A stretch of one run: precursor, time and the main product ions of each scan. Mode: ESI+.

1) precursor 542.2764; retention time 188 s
86.093: 42
127.084: 32
136.075: 100
137.077: 28
155.083: 30
183.148: 62
211.140: 29
213.085: 72
284.171: 26
337.221: 31
365.213: 45
425.212: 28
498.494: 58
507.507: 28

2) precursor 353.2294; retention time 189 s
113.089: 4
116.071: 4
119.073: 4
151.107: 5
181.075: 5
191.162: 4
194.120: 7
201.114: 4
241.099: 4
250.158: 5
260.144: 6
268.171: 4
351.214: 4
353.230: 100

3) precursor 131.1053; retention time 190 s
86.096: 14
89.057: 56
101.060: 8
103.071: 3
107.064: 3
112.039: 2
113.958: 6
122.018: 4
131.105: 100

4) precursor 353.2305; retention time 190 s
97.064: 7
143.047: 9
155.063: 8
157.967: 7
181.073: 8
196.126: 22
197.133: 9
219.003: 9
232.099: 8
238.097: 8
283.061: 8
316.092: 9
351.203: 8
353.228: 100

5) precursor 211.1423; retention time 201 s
86.095: 12
95.049: 4
98.058: 9
113.063: 4
114.085: 6
128.061: 4
131.927: 5
138.132: 5
142.076: 6
153.061: 4
154.050: 4
154.074: 12
183.146: 9
211.140: 100

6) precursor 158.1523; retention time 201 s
102.092: 24
103.091: 4
115.964: 10
129.950: 3
130.065: 7
130.938: 6
158.151: 100

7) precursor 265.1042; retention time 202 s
120.000: 11
143.047: 7
201.017: 15
201.061: 9
223.062: 13
225.042: 11
225.108: 10
236.148: 6
250.130: 12
263.181: 8
265.105: 100

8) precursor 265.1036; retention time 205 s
147.110: 12
153.050: 8
155.021: 8
187.104: 7
193.082: 9
196.055: 14
202.040: 9
211.017: 7
224.068: 8
224.128: 15
232.212: 12
249.105: 8
251.142: 19
265.104: 100

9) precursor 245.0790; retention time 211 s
120.080: 31
120.999: 23
131.059: 25
143.092: 23
149.015: 15
154.072: 26
197.128: 23
210.039: 16
213.074: 32
216.064: 16
221.984: 21
231.127: 29
232.111: 19
245.079: 100

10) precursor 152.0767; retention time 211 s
99.949: 31
100.011: 36
101.031: 27
108.040: 62
110.097: 24
114.040: 55
120.056: 23
125.006: 27
129.063: 100
138.015: 22
140.946: 13
141.071: 83
150.075: 31

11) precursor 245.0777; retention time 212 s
84.080: 7
98.058: 22
112.068: 7
120.080: 32
132.104: 10
135.011: 7
154.071: 16
156.075: 9
192.068: 8
197.123: 9
205.234: 9
228.105: 10
242.104: 7
245.078: 100

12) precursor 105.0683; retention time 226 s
79.047: 19
90.020: 14
105.066: 100

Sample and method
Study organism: Homo sapiens
Acquired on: maXis
Extract: SPE, 100% methanol elution
Material: culture supernatant
Method: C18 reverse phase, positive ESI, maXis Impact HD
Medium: reinforced clostridial medium
Setting: anaerobic
Strain: Propionibacterium acnes HL050PA1
Study: HMP cultures full set
